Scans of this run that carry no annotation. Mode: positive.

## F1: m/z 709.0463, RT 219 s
{"peaks": [[70.0108, 22], [86.0472, 7], [126.0151, 7], [141.0634, 5], [155.0837, 22], [183.0819, 22], [183.1181, 17], [184.0837, 5], [200.1116, 100], [201.1120, 9], [211.1142, 5], [228.1094, 28], [229.0962, 6], [229.1337, 5], [245.0915, 14], [246.0993, 5], [325.1694, 5], [532.2620, 7], [537.3026, 5], [546.8592, 6], [600.6391, 5], [600.9758, 7], [620.3405, 5], [630.8098, 5], [633.0004, 22], [633.3354, 24], [633.6688, 26], [634.0045, 16]]}

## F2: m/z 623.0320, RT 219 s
{"peaks": [[269.9174, 4], [289.9250, 5], [331.9390, 8], [351.9468, 6], [353.9415, 5], [393.9603, 16], [413.9682, 13], [415.9636, 11], [455.9793, 12], [457.9768, 5], [475.9875, 16], [477.9842, 29], [478.9790, 4], [540.0032, 77], [541.0060, 10], [558.0144, 27], [623.0319, 100]]}

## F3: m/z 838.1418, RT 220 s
{"peaks": [[169.1002, 4], [173.0973, 6], [226.0934, 9], [245.0911, 100], [246.0941, 11], [314.1702, 5], [342.1709, 13], [355.1486, 6], [356.1339, 5], [373.1577, 5], [453.2363, 7], [455.2608, 14], [456.2654, 6], [472.2856, 6], [486.2686, 4], [537.2947, 4], [540.2721, 4], [545.7976, 5], [583.3259, 28], [584.3258, 9], [635.3575, 6], [636.3422, 6], [638.3543, 10], [653.3627, 26], [654.3624, 7], [827.4302, 12], [828.4390, 6], [834.4860, 5]]}

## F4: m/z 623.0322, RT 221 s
{"peaks": [[269.9167, 4], [289.9244, 5], [329.9431, 4], [331.9380, 8], [351.9460, 6], [353.9454, 5], [393.9600, 15], [395.9576, 4], [413.9666, 12], [415.9632, 9], [455.9799, 14], [457.9772, 5], [475.9879, 17], [477.9849, 31], [478.9798, 5], [540.0035, 76], [541.0051, 7], [558.0143, 31], [559.0159, 4], [623.0325, 100]]}

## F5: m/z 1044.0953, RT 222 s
{"peaks": [[244.1036, 6], [245.0919, 100], [246.0973, 21], [247.0966, 4], [344.1736, 8], [355.1532, 6], [373.1615, 15], [428.2006, 5], [455.2560, 9], [456.2704, 6], [486.2514, 5], [555.3292, 6], [583.3184, 29], [584.3335, 10], [629.3648, 5], [678.9072, 5], [827.4292, 42], [828.4421, 23], [829.4413, 5], [865.4824, 6], [867.4840, 5], [926.4969, 5], [1032.6149, 9]]}

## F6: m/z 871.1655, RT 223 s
{"peaks": [[199.0803, 10], [226.0948, 6], [227.0783, 19], [229.0936, 8], [245.1042, 7], [296.1761, 8], [340.1495, 10], [342.1693, 12], [344.1680, 100], [345.1735, 19], [427.2677, 5], [453.2398, 17], [454.2193, 4], [455.2531, 7], [472.2353, 5], [472.2852, 7], [545.7965, 7], [546.2952, 4], [583.3234, 46], [584.3237, 19], [620.3447, 6], [625.3683, 5], [635.3572, 6], [638.3546, 11], [639.3630, 5], [653.3630, 28], [654.3654, 12], [682.3826, 6]]}

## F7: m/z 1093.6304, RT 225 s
{"peaks": [[199.0804, 5], [227.0777, 10], [229.0925, 4], [242.1258, 3], [247.1077, 4], [342.1656, 3], [344.1682, 100], [345.1704, 13], [346.1762, 4], [454.2173, 6], [455.2075, 3], [455.2616, 5], [472.2346, 13], [472.2826, 3], [583.3233, 17], [584.3230, 8], [585.3281, 7], [638.3448, 3], [764.4313, 3], [809.4314, 3], [865.4788, 4], [866.4899, 4], [926.5048, 35], [927.5076, 19], [928.5189, 4], [1025.5831, 3], [1032.6182, 7], [1033.6288, 5]]}

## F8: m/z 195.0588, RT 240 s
{"peaks": [[83.0103, 13], [90.8997, 8], [108.9959, 7], [110.0262, 17], [123.0014, 15], [130.9228, 6], [132.9193, 26], [134.9424, 5], [138.0281, 100], [139.0279, 6], [142.9146, 12], [148.9385, 10], [150.9329, 24], [154.0383, 5], [155.9399, 17], [195.0566, 39]]}

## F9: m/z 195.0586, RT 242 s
{"peaks": [[95.0376, 6], [98.9252, 5], [108.9967, 6], [110.0283, 31], [111.9406, 7], [123.0013, 18], [130.9202, 7], [132.9184, 34], [138.0278, 100], [139.0305, 19], [142.9159, 7], [148.9358, 13], [150.9322, 30], [154.0320, 5], [155.9400, 8], [156.9820, 6], [195.0566, 21]]}

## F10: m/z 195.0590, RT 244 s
{"peaks": [[70.9040, 9], [72.8838, 6], [88.9212, 4], [90.8998, 9], [98.9178, 4], [100.8963, 10], [109.0567, 4], [110.0255, 12], [122.9986, 9], [130.9234, 4], [132.9174, 17], [135.0095, 5], [138.0276, 100], [139.0316, 7], [142.9164, 9], [150.9325, 32], [155.9398, 4], [195.0596, 23]]}

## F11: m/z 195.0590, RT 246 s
{"peaks": [[72.8855, 9], [90.8989, 10], [98.9308, 8], [110.0269, 18], [111.0298, 7], [115.9619, 5], [119.9176, 5], [123.0046, 13], [124.0061, 6], [132.9182, 36], [135.0054, 5], [138.0275, 100], [139.0360, 6], [150.9329, 43], [155.9378, 5], [168.9491, 8], [173.9534, 7], [195.0583, 31]]}

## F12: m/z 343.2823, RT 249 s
{"peaks": [[86.0136, 5], [104.9469, 11], [104.9879, 15], [110.0265, 10], [113.0184, 6], [163.0431, 15], [183.1417, 6], [240.1076, 6], [240.2090, 100], [241.2132, 14], [262.9603, 5], [280.8979, 5], [301.0605, 5]]}

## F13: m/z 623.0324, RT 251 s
{"peaks": [[289.9266, 6], [290.9105, 3], [331.9388, 8], [351.9466, 6], [353.9434, 4], [393.9583, 13], [413.9673, 8], [415.9637, 10], [455.9781, 14], [457.9731, 4], [475.9868, 18], [477.9842, 29], [540.0026, 80], [541.0073, 7], [558.0132, 28], [623.0320, 100]]}

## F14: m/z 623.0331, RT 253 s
{"peaks": [[289.9255, 6], [331.9409, 7], [351.9478, 7], [353.9446, 5], [393.9609, 16], [395.9558, 5], [413.9656, 9], [415.9591, 11], [455.9813, 15], [457.9747, 7], [475.9905, 16], [477.9840, 31], [540.0035, 76], [541.0053, 10], [558.0141, 30], [623.0317, 100]]}

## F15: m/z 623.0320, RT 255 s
{"peaks": [[289.9251, 5], [331.9372, 10], [351.9466, 6], [353.9439, 4], [393.9600, 19], [413.9658, 10], [415.9645, 11], [455.9799, 16], [457.9773, 5], [475.9872, 19], [477.9842, 31], [540.0026, 84], [541.0062, 8], [558.0123, 31], [559.0228, 4], [623.0325, 100]]}

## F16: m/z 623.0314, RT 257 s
{"peaks": [[204.9479, 4], [287.9275, 4], [289.9241, 6], [291.9210, 4], [331.9374, 9], [333.9339, 4], [351.9455, 8], [353.9406, 4], [393.9600, 18], [413.9690, 14], [415.9634, 13], [455.9803, 17], [457.9783, 7], [475.9885, 20], [477.9843, 36], [478.9810, 4], [540.0027, 83], [541.0051, 10], [558.0134, 31], [559.0156, 6], [623.0311, 100]]}

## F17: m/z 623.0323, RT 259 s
{"peaks": [[289.9246, 4], [331.9378, 11], [351.9475, 7], [353.9413, 5], [393.9596, 17], [413.9678, 13], [415.9634, 12], [455.9805, 20], [457.9768, 7], [475.9877, 16], [477.9844, 36], [478.9837, 4], [540.0015, 89], [541.0067, 9], [558.0148, 33], [623.0320, 100]]}

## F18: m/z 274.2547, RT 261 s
{"peaks": [[70.0111, 3], [71.0328, 3], [88.0274, 10], [98.9297, 3], [102.0459, 4], [106.0433, 7], [154.9112, 3], [194.9713, 2], [256.2437, 18], [257.2466, 3], [274.2545, 100]]}

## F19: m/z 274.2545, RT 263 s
{"peaks": [[67.9942, 5], [70.0108, 7], [88.0266, 13], [102.0431, 5], [106.0429, 11], [130.9596, 4], [134.9577, 7], [230.2255, 6], [256.2411, 12], [274.2546, 100]]}

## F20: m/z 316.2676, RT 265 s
{"peaks": [[104.9876, 41], [107.0415, 5], [119.0462, 7], [134.9610, 6], [149.0235, 100], [150.0254, 19], [175.1279, 6], [274.9577, 9], [292.9684, 13]]}

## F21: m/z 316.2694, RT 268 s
{"peaks": [[79.0022, 5], [81.0199, 17], [95.0370, 15], [98.9273, 10], [104.9881, 38], [105.9918, 4], [109.0569, 14], [129.0632, 4], [133.0640, 7], [137.0602, 8], [137.0942, 5], [149.0238, 100], [150.0279, 6], [151.1145, 4], [155.1067, 6], [161.0999, 6], [178.9710, 4], [194.9688, 4], [208.0564, 4], [234.9411, 6], [252.9480, 4], [281.2283, 5], [292.9630, 4]]}

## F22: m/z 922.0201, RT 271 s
{"peaks": [[327.1281, 5], [922.0194, 100]]}

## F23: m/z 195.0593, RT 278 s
{"peaks": [[83.0116, 6], [90.8982, 14], [95.0003, 7], [110.0266, 22], [120.9891, 11], [123.0007, 12], [132.9190, 18], [138.0279, 100], [139.0297, 9], [142.9183, 9], [150.9339, 20], [168.9469, 10], [168.9853, 6], [195.0583, 31]]}

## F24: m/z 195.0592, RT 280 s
{"peaks": [[83.0093, 5], [95.0018, 6], [110.0263, 12], [120.9870, 7], [123.0016, 5], [132.9187, 13], [134.9590, 5], [135.0068, 8], [138.0283, 100], [139.0315, 8], [150.9341, 21], [155.9394, 7], [168.9447, 6]]}

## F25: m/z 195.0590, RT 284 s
{"peaks": [[83.0103, 7], [110.0259, 17], [123.0045, 11], [132.9185, 36], [138.0283, 100], [149.9382, 5], [150.9341, 26], [168.9477, 7], [195.0598, 19]]}

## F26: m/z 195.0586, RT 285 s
{"peaks": [[72.8829, 8], [83.0108, 6], [90.8993, 13], [98.9265, 7], [107.0060, 6], [110.0255, 22], [120.9869, 6], [123.0012, 8], [131.9235, 5], [132.9202, 31], [138.0278, 100], [142.9149, 10], [150.9326, 36], [154.0409, 6], [171.9568, 6], [173.9526, 7], [195.0603, 37]]}

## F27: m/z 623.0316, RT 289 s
{"peaks": [[289.9263, 6], [331.9377, 10], [351.9472, 9], [353.9417, 7], [393.9619, 18], [413.9663, 8], [415.9634, 11], [455.9795, 17], [457.9757, 4], [475.9873, 20], [477.9848, 34], [540.0027, 88], [541.0052, 13], [558.0140, 29], [623.0314, 100]]}

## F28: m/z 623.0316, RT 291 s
{"peaks": [[287.9264, 4], [289.9237, 6], [291.9203, 4], [331.9377, 9], [333.9354, 4], [351.9474, 8], [353.9407, 4], [373.9515, 4], [391.9661, 5], [393.9612, 23], [395.9584, 4], [413.9684, 14], [415.9642, 12], [455.9811, 19], [457.9758, 7], [475.9876, 20], [477.9829, 38], [478.9825, 4], [540.0028, 81], [541.0084, 9], [558.0133, 36], [559.0162, 5], [623.0322, 100]]}

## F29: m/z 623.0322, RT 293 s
{"peaks": [[269.9159, 4], [287.9289, 4], [331.9384, 8], [351.9444, 8], [353.9415, 4], [393.9607, 14], [413.9669, 12], [415.9644, 10], [455.9802, 16], [457.9774, 5], [475.9881, 17], [477.9829, 30], [478.9817, 5], [540.0023, 85], [541.0070, 12], [558.0135, 27], [559.0165, 4], [623.0326, 100]]}

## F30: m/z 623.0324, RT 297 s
{"peaks": [[331.9387, 8], [351.9470, 6], [353.9431, 5], [393.9602, 14], [413.9675, 9], [415.9633, 13], [455.9803, 12], [457.9743, 4], [475.9879, 14], [477.9839, 27], [478.9845, 4], [540.0044, 81], [541.0060, 10], [558.0143, 26], [623.0323, 100]]}

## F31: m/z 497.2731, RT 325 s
{"peaks": [[104.9460, 19], [107.9246, 5], [186.9678, 13], [337.0942, 5], [385.1453, 8], [441.2071, 32], [497.2728, 100]]}

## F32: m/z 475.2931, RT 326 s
{"peaks": [[128.9141, 5], [132.9456, 4], [186.9675, 4], [251.0245, 93], [252.0272, 14], [307.0940, 100], [308.0945, 9], [363.1595, 79], [364.1616, 16], [419.2271, 12], [473.3449, 4]]}

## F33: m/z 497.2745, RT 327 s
{"peaks": [[104.9484, 14], [107.9233, 3], [128.9130, 6], [268.9792, 3], [385.1486, 5], [441.2089, 37], [442.2161, 12], [497.2735, 100]]}

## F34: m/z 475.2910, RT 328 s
{"peaks": [[147.0809, 3], [148.0848, 2], [174.9856, 7], [251.0244, 91], [252.0257, 12], [307.0933, 100], [308.0963, 15], [363.1599, 88], [364.1632, 16], [419.2245, 7], [473.3336, 11]]}

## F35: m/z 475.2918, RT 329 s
{"peaks": [[104.9472, 4], [128.9154, 2], [147.0781, 3], [184.8552, 3], [228.9614, 5], [251.0249, 74], [252.0296, 10], [307.0918, 100], [307.1549, 2], [308.0957, 23], [325.0962, 2], [363.1606, 74], [364.1655, 22], [419.2274, 7], [473.3375, 6]]}

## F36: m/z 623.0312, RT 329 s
{"peaks": [[228.9570, 5], [289.9197, 5], [290.9077, 4], [291.9201, 6], [331.9357, 9], [353.9430, 6], [393.9603, 13], [395.9540, 5], [413.9670, 14], [415.9641, 7], [455.9786, 13], [457.9706, 4], [475.9872, 17], [477.9847, 35], [494.0000, 4], [540.0023, 93], [541.0054, 11], [558.0136, 35], [623.0306, 100]]}

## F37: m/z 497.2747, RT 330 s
{"peaks": [[104.9467, 8], [128.9120, 3], [186.9649, 8], [441.2091, 26], [442.2141, 13], [497.2747, 100]]}

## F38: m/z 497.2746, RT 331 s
{"peaks": [[104.9479, 5], [128.9147, 3], [177.0570, 2], [186.9646, 6], [337.0957, 2], [365.1709, 2], [421.2228, 2], [441.2076, 28], [442.2135, 6], [443.2124, 2], [495.2484, 2], [497.2735, 100]]}

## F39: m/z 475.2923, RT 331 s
{"peaks": [[104.9462, 3], [174.9838, 4], [228.9582, 3], [251.0247, 73], [252.0278, 15], [253.0311, 3], [307.0930, 100], [308.0970, 19], [309.1005, 3], [363.1606, 85], [364.1644, 23], [419.2291, 7], [420.2309, 2], [473.3386, 4]]}

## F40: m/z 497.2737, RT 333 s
{"peaks": [[104.9469, 3], [128.9122, 1], [166.9740, 1], [184.8622, 1], [186.9651, 3], [235.0267, 1], [309.1062, 2], [385.1376, 2], [386.1503, 1], [441.2097, 25], [442.2134, 9], [443.2146, 2], [495.2607, 1], [497.2745, 100]]}

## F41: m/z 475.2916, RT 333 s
{"peaks": [[147.0797, 4], [251.0250, 81], [252.0266, 10], [307.0930, 100], [308.0969, 18], [309.0975, 2], [363.1600, 81], [364.1625, 19], [365.1670, 3], [419.2260, 5], [420.2308, 2], [473.3414, 3]]}

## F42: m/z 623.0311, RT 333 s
{"peaks": [[228.9580, 5], [331.9383, 10], [351.9479, 5], [353.9417, 6], [373.9506, 4], [393.9601, 24], [413.9679, 10], [415.9664, 10], [455.9802, 16], [457.9782, 8], [475.9890, 20], [477.9807, 28], [478.9847, 5], [519.2554, 6], [540.0029, 97], [541.0079, 12], [558.0144, 32], [623.0325, 100]]}

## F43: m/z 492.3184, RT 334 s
{"peaks": [[104.9478, 3], [186.9644, 5], [251.0247, 33], [252.0295, 6], [268.9767, 2], [307.0925, 69], [308.0965, 15], [363.1602, 100], [364.1631, 27], [365.1656, 8], [419.2261, 23], [420.2313, 10], [441.2071, 11], [475.2921, 7]]}

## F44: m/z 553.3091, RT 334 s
{"peaks": [[80.8975, 4], [104.9474, 3], [222.9442, 3], [228.9597, 6], [251.0260, 16], [252.0286, 2], [304.9526, 3], [307.0941, 55], [308.0966, 7], [363.1608, 100], [364.1635, 21], [365.1633, 3], [381.1783, 3], [419.2249, 26], [420.2321, 8], [475.2965, 4], [550.6205, 5], [551.2880, 2]]}

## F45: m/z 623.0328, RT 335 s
{"peaks": [[228.9614, 7], [274.9149, 4], [331.9425, 7], [351.9431, 10], [393.9617, 14], [413.9679, 14], [415.9622, 13], [455.9791, 16], [457.9761, 7], [475.9874, 21], [477.9837, 32], [519.2563, 7], [540.0027, 90], [541.0071, 10], [558.0123, 41], [623.0322, 100]]}

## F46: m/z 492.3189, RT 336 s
{"peaks": [[104.9495, 7], [128.9111, 5], [160.9826, 3], [186.9659, 5], [228.9579, 4], [251.0244, 23], [252.0290, 7], [268.9767, 3], [307.0927, 73], [308.0947, 8], [325.1000, 3], [363.1621, 100], [364.1640, 26], [365.1594, 6], [419.2249, 17], [420.2297, 8], [441.2081, 17], [475.2905, 7]]}

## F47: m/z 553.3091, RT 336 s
{"peaks": [[104.9504, 6], [132.9479, 4], [166.9735, 4], [172.9466, 4], [186.9653, 6], [222.9395, 6], [228.9568, 6], [251.0253, 17], [252.0250, 5], [304.9521, 7], [307.0942, 57], [308.0981, 7], [363.1597, 100], [364.1634, 29], [365.1708, 4], [419.2278, 28], [420.2327, 5], [497.2736, 5], [550.6287, 6], [551.3598, 4], [551.6332, 6]]}

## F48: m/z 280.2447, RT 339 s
{"peaks": [[84.0165, 50], [91.0047, 60], [95.0395, 100], [107.0389, 41], [109.0597, 43], [117.0265, 40], [123.0754, 50], [128.9156, 62], [155.0551, 40], [163.1127, 44], [191.0557, 39], [233.1089, 54]]}

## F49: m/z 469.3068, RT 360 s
{"peaks": [[104.9489, 5], [107.9212, 4], [184.8591, 24], [266.8700, 5], [469.3080, 100]]}

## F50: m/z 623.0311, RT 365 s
{"peaks": [[184.8568, 4], [228.9597, 6], [289.9240, 5], [331.9376, 7], [333.9381, 7], [373.9585, 3], [393.9597, 13], [413.9670, 11], [415.9638, 11], [455.9810, 11], [457.9727, 4], [475.9870, 15], [477.9824, 26], [478.9886, 4], [493.9960, 4], [540.0032, 73], [541.0035, 7], [558.0135, 22], [623.0313, 100]]}

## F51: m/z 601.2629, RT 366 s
{"peaks": [[64.9237, 5], [128.9140, 6], [184.8578, 10], [186.9655, 4], [228.9587, 14], [336.8833, 5], [519.2558, 100], [520.2607, 37], [599.4410, 5]]}

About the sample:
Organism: Akkermansia muciniphila
MS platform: impact HD
Treatment: coffee extract
Strain: ATCC BAA-835
Setting: anaerobic
Time: 48 h
Extract: 50% methanol-water
Medium: diluted BHI
Study: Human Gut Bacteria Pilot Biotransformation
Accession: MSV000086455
